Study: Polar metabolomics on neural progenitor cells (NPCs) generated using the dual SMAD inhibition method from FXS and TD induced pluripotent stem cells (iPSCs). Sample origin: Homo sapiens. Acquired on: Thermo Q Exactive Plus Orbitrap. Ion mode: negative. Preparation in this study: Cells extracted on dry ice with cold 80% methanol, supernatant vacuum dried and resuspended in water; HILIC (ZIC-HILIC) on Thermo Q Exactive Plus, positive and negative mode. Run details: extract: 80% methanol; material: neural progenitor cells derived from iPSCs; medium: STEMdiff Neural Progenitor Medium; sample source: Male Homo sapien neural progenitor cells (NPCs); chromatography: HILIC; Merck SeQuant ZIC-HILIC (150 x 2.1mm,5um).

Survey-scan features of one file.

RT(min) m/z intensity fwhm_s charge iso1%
8.04 293.010 3.8e5 23 - -
8.04 100.984 2.6e5 17 - -
8.04 91.039 1.9e5 25 - -
8.04 215.043 1.9e5 6 - -
8.04 234.015 1.9e5 7 - -
8.04 74.992 1.6e5 20 - -
8.05 363.110 2.5e5 7 - -
8.07 114.055 8.1e5 85 - -
8.07 119.034 4.3e5 34 - -
8.07 96.976 2.6e5 27 - -
8.07 157.086 1.9e5 24 - -
8.07 346.056 1.2e6 11 1 12
8.07 364.106 9.6e5 8 1 16
8.07 427.126 2.8e5 25 1 20
8.07 397.079 2.7e5 11 - -
8.09 134.864 5.0e5 30 - -
8.09 187.072 4.5e5 10 - -
8.09 294.029 3.1e5 10 1 9
8.09 280.030 2.5e5 10 - -
8.09 205.052 1.6e5 8 - -
8.09 156.066 1.3e5 8 - -
8.10 495.164 1.4e5 8 1 16
8.12 203.020 9.3e5 10 - -
8.12 288.076 3.6e5 7 - -
8.12 136.862 3.0e5 20 - -
8.12 205.017 2.9e5 11 - -
8.12 385.146 2.5e5 7 - -
8.12 262.050 1.8e5 10 - -
8.12 94.037 1.8e5 23 - -
8.12 103.039 1.4e5 10 - -
8.12 231.098 6.1e5 10 - -
8.12 395.064 1.4e5 10 - -
8.12 371.072 1.4e5 7 - -
8.14 132.867 1.1e6 31 - -
8.14 362.078 9.2e5 7 - -
8.14 270.065 2.9e5 8 - -
8.14 181.038 2.1e5 8 - -
8.14 333.111 1.4e5 7 - -
8.14 352.089 3.1e5 8 - -
8.14 282.029 1.9e5 8 - -
8.16 108.011 1.1e6 13 - -
8.16 276.064 6.5e5 8 1 12
8.16 291.131 4.8e5 7 - -
8.16 459.170 3.7e5 11 1 31
8.16 830.154 2.6e5 7 - -
8.16 171.102 2.3e5 28 - -
8.16 808.172 2.3e5 8 - -
8.16 143.070 2.0e5 28 - -
8.16 329.087 1.9e5 9 - -
8.16 422.121 1.8e5 10 1 27
8.16 360.074 1.7e5 8 1 9
8.16 771.121 1.6e5 6 - -
8.16 102.055 1.6e5 11 - -
8.17 423.095 2.7e5 9 1 33
8.17 481.165 2.3e5 16 1 18
8.17 444.115 1.4e5 9 - -
8.19 253.002 8.6e5 13 - -
8.19 123.901 6.1e5 13 - -
8.19 241.012 3.7e5 10 - -
8.19 336.105 2.4e5 11 - -
8.19 131.045 1.8e5 10 - -
8.19 73.568 1.6e5 7 - -
8.19 281.249 1.6e5 66 - -
8.19 390.048 1.4e5 11 - -
8.19 422.099 1.3e5 6 - -
8.21 145.055 1.1e6 10 - -
8.21 257.078 8.2e5 8 1 7
8.21 357.027 6.7e5 12 - -
8.21 174.949 6.0e5 6 - -
8.21 175.007 4.0e5 10 - -
8.21 145.077 3.4e5 8 - -
8.21 84.019 3.3e5 6 - -
8.21 278.002 3.0e5 10 - -
8.21 205.159 3.0e5 52 - -
8.21 234.991 2.6e5 14 - -
8.21 292.059 2.4e5 10 - -
8.21 126.002 2.3e5 10 - -
8.21 219.070 2.3e5 10 - -
8.21 144.215 2.0e5 7 - -
8.21 168.041 2.0e5 7 - -
8.21 319.048 1.9e5 13 - -
8.21 306.027 1.5e5 11 - -
8.21 307.067 1.5e5 4 - -
8.21 278.999 8.2e5 17 - -
8.21 329.079 1.9e5 11 - -
8.23 82.040 1.3e6 7 - -
8.23 198.078 1.1e6 6 - -
8.23 173.046 1.0e6 7 - -
8.23 167.043 1.0e6 23 - -
8.23 138.066 9.9e5 7 - -
8.23 111.019 9.8e5 6 - -
8.23 177.077 9.7e5 6 - -
8.23 172.062 9.5e5 6 - -
8.23 216.089 9.4e5 4 - -
8.23 86.023 9.2e5 45 - -
8.23 150.030 9.2e5 6 - -
8.23 213.089 8.4e5 4 - -
8.23 210.078 8.2e5 6 - -
8.23 116.024 8.2e5 4 - -
8.23 133.039 7.9e5 4 - -
8.23 152.046 7.7e5 6 - -
8.23 214.073 7.3e5 4 - -
8.23 191.056 7.1e5 6 - -
8.23 123.019 7.1e5 28 - -
8.23 101.071 6.8e5 14 - -
8.23 201.077 6.4e5 4 - -
8.23 166.061 6.0e5 6 - -
8.23 120.019 6.0e5 4 - -
8.23 138.030 5.9e5 7 - -
8.23 205.072 5.8e5 4 - -
8.23 160.062 5.4e5 6 - -
8.23 200.093 5.4e5 6 - -
8.23 243.100 5.1e5 3 - -
8.23 212.094 5.0e5 4 - -
8.23 255.100 4.8e5 3 - -
8.23 232.084 4.5e5 3 - -
8.23 183.067 4.5e5 4 - -
8.23 173.903 4.4e5 11 - -
8.23 135.066 4.3e5 4 - -
8.23 176.155 4.2e5 11 - -
8.23 199.061 4.0e5 4 - -
8.23 374.054 3.9e5 13 - -
8.23 145.043 3.7e5 10 - -
8.23 72.992 3.5e5 7 - -
8.23 200.056 3.4e5 13 - -
8.23 145.117 3.4e5 13 - -
8.23 84.044 3.2e5 11 - -
8.23 137.046 2.6e5 7 - -
8.23 99.055 2.6e5 14 - -
8.23 238.085 2.4e5 3 - -
8.23 97.106 2.4e5 10 - -
8.23 356.031 2.4e5 10 - -
8.23 258.100 2.3e5 4 - -
8.23 254.105 2.1e5 4 - -
8.23 221.068 2.0e5 6 - -
8.23 126.018 1.9e5 21 - -
8.23 229.073 1.9e5 6 - -
8.23 271.095 1.8e5 14 - -
8.23 249.089 1.8e5 3 - -
8.23 108.044 1.6e5 17 - -
8.23 787.117 1.6e5 7 - -
8.23 256.096 1.6e5 4 - -
8.23 298.106 1.5e5 4 - -
8.23 321.122 1.5e5 3 - -
8.23 269.079 1.4e5 6 - -
8.23 233.067 1.3e5 6 - -
8.24 300.040 6.7e5 11 1 11
8.24 242.991 5.0e5 23 - -
8.26 135.029 1.3e6 31 - -
8.26 374.041 9.0e5 10 - -
8.26 201.021 8.1e5 11 - -
8.26 391.033 7.7e5 10 1 20
8.26 838.135 7.6e5 8 - -
8.26 214.035 6.9e5 6 - -
8.26 390.036 3.0e5 9 - -
8.26 145.072 2.6e5 11 - -
8.26 244.988 1.8e5 6 - -
8.26 437.020 4.7e5 10 1 17
8.26 373.022 4.4e5 9 1 13
8.26 273.006 2.2e5 8 - -
8.28 367.052 8.1e5 17 - -
8.28 322.022 4.3e5 6 1 7
8.28 127.002 3.1e5 13 - -
8.28 393.048 2.8e5 14 1 13
8.28 200.024 2.6e5 7 - -
8.28 860.116 2.5e5 8 - -
8.28 389.013 2.4e5 6 - -
8.28 393.013 1.4e5 8 - -
8.28 519.096 2.0e5 8 1 41
8.30 145.067 5.7e5 6 - -
8.30 378.073 5.5e5 6 - -
8.30 385.063 4.3e5 11 - -
8.30 196.053 3.6e5 13 - -
8.30 372.031 2.8e5 6 - -
8.30 571.054 2.7e5 6 1 16
8.30 489.133 2.6e5 10 - -
8.30 91.039 2.2e5 17 - -
8.30 125.899 2.2e5 13 - -
8.30 212.075 2.1e5 39 - -
8.30 350.049 2.0e5 6 - -
8.30 122.032 1.8e5 17 - -
8.30 266.088 1.8e5 10 - -
8.30 164.071 1.8e5 7 - -
8.30 232.983 1.7e5 11 - -
8.30 541.090 1.4e5 10 - -
8.33 371.083 6.6e5 10 - -
8.33 209.030 4.5e5 38 - -
8.33 368.055 1.9e5 15 - -
8.33 143.070 1.8e5 18 - -
8.33 158.081 1.7e5 8 - -
8.35 113.034 1.0e6 14 - -
8.35 341.109 4.3e5 11 1 16
8.35 345.063 1.6e5 10 - -
8.35 103.039 1.6e5 18 - -
8.35 305.063 2.1e5 7 - -
8.35 487.178 1.4e5 13 - -
8.37 337.078 3.8e5 7 - -
8.37 299.097 3.8e5 7 1 11
8.37 471.105 3.2e5 10 1 20
8.37 355.980 1.9e5 9 - -
8.38 356.976 7.6e5 8 - -
8.38 504.092 2.5e5 6 - -
8.38 526.073 1.6e5 8 - -
8.40 99.044 1.2e6 11 - -
8.40 364.089 3.8e5 7 1 28
8.40 89.013 3.6e5 11 - -
8.40 170.045 3.3e5 10 - -
8.40 412.032 3.1e5 7 1 11
8.40 172.051 2.7e5 13 - -
8.40 92.032 2.3e5 11 - -
8.40 158.054 2.0e5 16 - -
8.40 496.110 2.0e5 7 1 31
8.40 353.073 2.0e5 8 - -
8.40 136.862 1.6e5 10 - -
8.40 236.078 1.5e5 23 - -
8.40 155.045 1.3e5 6 - -
8.40 474.115 1.8e5 7 1 46
8.40 490.094 1.6e5 9 - -
8.42 130.086 8.1e5 159 - -
8.42 144.066 4.7e5 11 - -
8.42 193.035 2.3e5 13 - -
8.42 377.002 1.8e5 8 - -
8.42 117.054 1.6e5 13 - -
8.43 302.100 1.5e5 13 - -
8.44 657.125 5.0e5 12 1 20
8.44 431.091 2.9e5 10 - -
8.44 344.032 2.2e5 16 - -
8.44 299.025 1.7e5 13 - -
8.45 350.041 1.4e5 10 - -
8.47 76.969 1.0e6 48 - -
8.47 204.051 7.2e5 10 - -
8.47 156.056 3.7e5 18 - -
8.47 265.019 2.6e5 7 - -
8.47 108.032 2.0e5 18 - -
8.47 74.992 1.8e5 23 - -
8.47 122.024 1.7e5 11 - -
8.47 188.065 1.6e5 7 - -
8.47 305.909 1.6e5 8 - -
8.47 220.084 1.4e5 10 - -
8.47 306.053 4.0e5 11 - -
8.47 488.028 3.8e5 10 1 27
8.49 338.066 1.2e6 9 - -
8.49 82.040 8.3e5 11 - -
8.49 273.092 2.6e5 11 1 30
8.49 115.050 2.2e5 30 - -
8.50 306.100 4.1e5 11 - -
8.50 354.061 3.5e5 10 - -
8.50 410.050 3.3e5 10 - -
8.50 306.131 3.0e5 6 - -
8.50 361.119 2.3e5 12 - -
8.51 130.050 7.2e5 6 - -
8.51 76.519 3.5e5 11 - -
8.51 76.003 3.5e5 11 - -
8.51 329.062 3.2e5 17 - -
8.51 143.045 2.6e5 6 - -
8.51 651.115 2.5e5 10 1 35
8.51 243.062 2.3e5 14 - -
8.51 637.142 2.2e5 11 - -
8.52 288.066 6.7e5 11 - -
8.52 304.061 5.1e5 10 - -
8.52 254.078 3.2e5 11 1 15
8.52 498.104 3.0e5 10 1 27
8.52 303.489 1.6e5 7 - -
8.52 228.099 1.6e5 13 - -
8.54 636.148 6.8e5 10 - -
8.54 308.697 1.8e5 8 - -
8.54 124.039 1.8e5 18 - -
8.54 279.100 1.4e5 7 - -
8.54 459.087 5.8e5 6 1 24
8.56 93.008 1.3e6 20 - -
8.56 138.066 1.2e6 14 - -
8.56 202.073 1.0e6 16 - -
8.56 146.035 9.4e5 14 - -
8.56 152.046 8.9e5 11 - -
8.56 94.003 8.6e5 8 - -
8.56 190.073 7.3e5 21 - -
8.56 120.019 7.2e5 17 - -
8.56 160.062 7.0e5 6 - -
8.56 158.046 6.8e5 7 - -
8.56 214.073 6.3e5 18 - -
8.56 138.030 6.2e5 20 - -
8.56 140.045 6.1e5 18 - -
8.56 179.056 5.8e5 11 - -
8.56 200.057 5.8e5 13 - -
8.56 132.019 5.4e5 8 - -
8.56 115.014 5.3e5 10 - -
8.56 185.082 5.3e5 23 - -
8.56 104.024 5.2e5 8 - -
8.56 193.072 5.2e5 11 - -
8.56 161.082 5.0e5 18 - -
8.56 108.038 4.9e5 21 - -
8.56 191.093 4.8e5 11 - -
8.56 178.061 4.8e5 20 - -
8.56 151.050 4.7e5 21 - -
8.56 98.035 4.7e5 10 - -
8.56 137.046 4.5e5 13 - -
8.56 174.078 4.4e5 20 - -
8.56 162.077 4.2e5 20 - -
8.56 135.019 4.1e5 20 - -
8.56 159.030 3.9e5 17 - -
8.56 203.057 3.8e5 13 - -
8.56 211.073 3.8e5 18 - -
8.56 196.062 3.8e5 8 - -
8.56 142.040 3.6e5 7 - -
8.56 167.996 3.5e5 8 - -
8.56 158.071 3.5e5 21 - -
8.56 123.030 3.4e5 7 - -
8.56 158.035 3.4e5 10 - -
8.56 141.029 3.2e5 8 - -
8.56 94.040 3.2e5 13 - -
8.56 100.003 3.2e5 18 - -
8.56 199.062 3.1e5 18 - -
8.56 199.073 3.1e5 18 - -
8.56 97.003 3.1e5 17 - -
8.56 126.030 3.1e5 16 - -
8.56 180.077 3.0e5 14 - -
8.56 149.035 3.0e5 16 - -
8.56 153.030 3.0e5 13 - -
8.56 162.030 3.0e5 18 - -
8.56 155.035 3.0e5 14 - -
8.56 164.057 2.8e5 6 - -
8.56 218.104 2.7e5 17 - -
8.56 79.029 2.6e5 17 - -
8.56 188.093 2.6e5 7 - -
8.56 217.073 2.5e5 13 - -
8.56 190.061 2.4e5 18 - -
8.56 305.045 2.3e5 10 - -
8.56 76.987 2.3e5 14 - -
8.56 164.065 2.2e5 17 - -
8.56 207.088 2.2e5 16 - -
8.56 147.055 2.1e5 20 - -
8.56 106.048 2.1e5 14 - -
8.56 189.041 2.1e5 20 - -
8.56 137.071 2.1e5 14 - -
8.56 197.083 1.9e5 16 - -
8.56 212.057 1.9e5 11 - -
8.56 126.018 1.9e5 8 - -
8.56 207.014 1.7e5 11 - -
8.56 121.059 1.7e5 17 - -
8.56 186.041 1.7e5 7 - -
8.56 165.066 1.7e5 7 - -
8.56 197.057 1.6e5 7 - -
8.56 127.014 1.5e5 6 - -
8.57 382.100 3.6e5 6 - -
8.57 337.078 3.2e5 7 - -
8.57 230.104 3.0e5 20 - -
8.57 295.094 2.1e5 10 - -
8.57 481.069 1.8e5 7 - -
8.57 475.099 1.8e5 8 - -
8.57 259.095 1.5e5 10 - -
8.57 543.115 1.5e5 7 - -
8.57 264.109 1.4e5 11 - -
8.59 78.958 9.4e5 4 - -
8.59 225.089 6.3e5 13 - -
8.59 174.066 5.2e5 16 - -
8.59 84.019 3.0e5 17 - -
8.59 176.082 2.9e5 17 - -
8.59 151.061 2.8e5 20 - -
8.59 257.116 2.4e5 20 - -
8.59 122.071 2.3e5 7 - -
8.59 141.066 2.3e5 20 - -
8.59 187.081 1.9e5 11 - -
8.59 155.045 1.9e5 7 - -
8.59 160.070 1.8e5 6 - -
8.59 250.093 1.6e5 7 - -
8.59 123.038 1.6e5 6 - -
8.59 321.037 1.5e5 6 - -
8.59 170.996 1.4e5 11 - -
8.59 158.081 1.4e5 7 - -
8.59 521.132 5.4e5 5 1 20
8.59 315.069 2.0e5 6 - -
8.59 497.096 1.7e5 6 - -
8.59 529.119 1.5e5 6 - -
8.61 132.029 1.0e6 6 - -
8.61 168.027 9.2e5 11 - -
8.61 350.073 2.9e5 6 - -
8.61 511.125 2.0e5 6 - -
8.61 315.081 1.1e6 6 1 11
8.61 489.143 3.8e5 8 1 20
8.61 383.084 1.5e5 7 - -
8.63 122.984 8.1e5 4 - -
8.63 95.979 5.5e5 97 - -
8.63 174.056 5.2e5 7 - -
8.63 147.042 4.8e5 8 - -
8.63 343.076 3.5e5 7 - -
8.63 270.100 1.4e5 4 - -
8.66 177.040 4.2e5 21 - -
8.66 72.008 2.9e5 32 - -
8.66 115.022 2.8e5 14 - -
8.66 94.037 1.8e5 27 - -
8.66 185.111 1.5e5 7 - -
8.66 329.112 1.2e6 8 1 13
8.68 397.115 4.1e5 10 1 12
8.68 695.244 2.0e5 8 1 15
8.68 371.071 1.7e5 11 1 13
8.70 172.930 5.0e5 10 - -
8.70 175.160 4.9e5 11 - -
8.70 123.992 2.4e5 14 - -
8.70 351.094 2.1e5 8 - -
8.71 357.107 2.3e5 9 1 11
